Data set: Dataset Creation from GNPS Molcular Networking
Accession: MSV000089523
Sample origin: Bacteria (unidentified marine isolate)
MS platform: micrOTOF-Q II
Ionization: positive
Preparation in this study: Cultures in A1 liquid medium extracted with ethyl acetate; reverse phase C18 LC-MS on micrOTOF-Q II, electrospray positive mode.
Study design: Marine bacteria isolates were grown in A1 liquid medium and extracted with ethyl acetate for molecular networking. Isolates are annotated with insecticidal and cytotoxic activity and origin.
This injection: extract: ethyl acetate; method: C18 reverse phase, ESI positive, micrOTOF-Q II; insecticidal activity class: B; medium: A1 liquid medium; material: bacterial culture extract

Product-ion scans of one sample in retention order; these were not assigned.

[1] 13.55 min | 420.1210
strong (>30%): 420.121
medium (5-30%): 369.237
weak (<5%): 107.085 319.047 405.271 297.080 263.060 402.139 303.110 346.158 369.134 418.132 322.140 386.107 327.320 277.222 328.047 403.180

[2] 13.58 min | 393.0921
strong (>30%): 355.263 356.264
medium (5-30%): 337.256 373.275 297.071 354.114 105.067 107.080 285.074 374.260 301.213 98.093
weak (<5%): 319.244 391.098 286.078 338.253 313.100 357.099

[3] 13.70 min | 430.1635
strong (>30%): 398.136 144.081 172.076 129.055 399.139
medium (5-30%): 356.129 158.065 130.060 157.053 173.067 145.099 117.063 115.056 116.050 428.337 297.072 381.114 143.073

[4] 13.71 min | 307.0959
strong (>30%): 107.043 307.098 106.058 103.058 291.113 144.088 290.194
medium (5-30%): 293.099 276.176 263.190 280.104 108.033 267.115 263.121 119.052 305.197 137.048 117.102

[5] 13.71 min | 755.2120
strong (>30%): 389.099 390.104
medium (5-30%): 391.105 414.342 430.171 349.114 307.095 398.142 399.150
weak (<5%): 379.253 413.119 371.130 303.105 753.272 392.120 309.113 350.108 121.093

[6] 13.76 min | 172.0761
strong (>30%): 102.044 146.063
medium (5-30%): 150.176

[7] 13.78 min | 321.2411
strong (>30%): 105.068 95.083 304.247 285.207 304.136 106.062 306.182 107.067 118.068 188.053 305.135 120.079 108.039 123.054 299.065 144.082 147.114 112.035

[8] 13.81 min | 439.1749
strong (>30%): 439.176 128.048
medium (5-30%): 129.049
weak (<5%): 156.044 369.240 379.015 351.223 437.271 297.074 130.059 133.054 393.095 105.069 271.096 314.125 409.114 285.107 422.118

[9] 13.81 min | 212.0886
strong (>30%): 140.047
medium (5-30%): 115.053 98.057 113.033 114.031 167.069 166.054 91.053 102.046 107.044 134.083 95.016 108.041 169.069 130.047 129.055 110.083 153.071

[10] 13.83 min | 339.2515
strong (>30%): 303.224 321.218 308.150 294.093 321.275 273.105 124.054 131.068 95.047 304.235 322.106 337.103 115.024 137.053 161.109 144.053 155.064 295.089

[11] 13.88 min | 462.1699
strong (>30%): 462.169
medium (5-30%): 347.087 173.057 297.081 262.111 443.139 423.169 329.106 400.051 429.290 98.089 391.100
weak (<5%): 385.112 137.042 402.094 460.343 268.105 299.294

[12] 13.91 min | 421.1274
strong (>30%): 297.077
medium (5-30%): 285.075 298.079 279.062 173.055 404.113 419.196
weak (<5%): 324.030 402.152 299.089 351.214 316.237 388.157 134.064 137.052 404.224 108.077 360.186
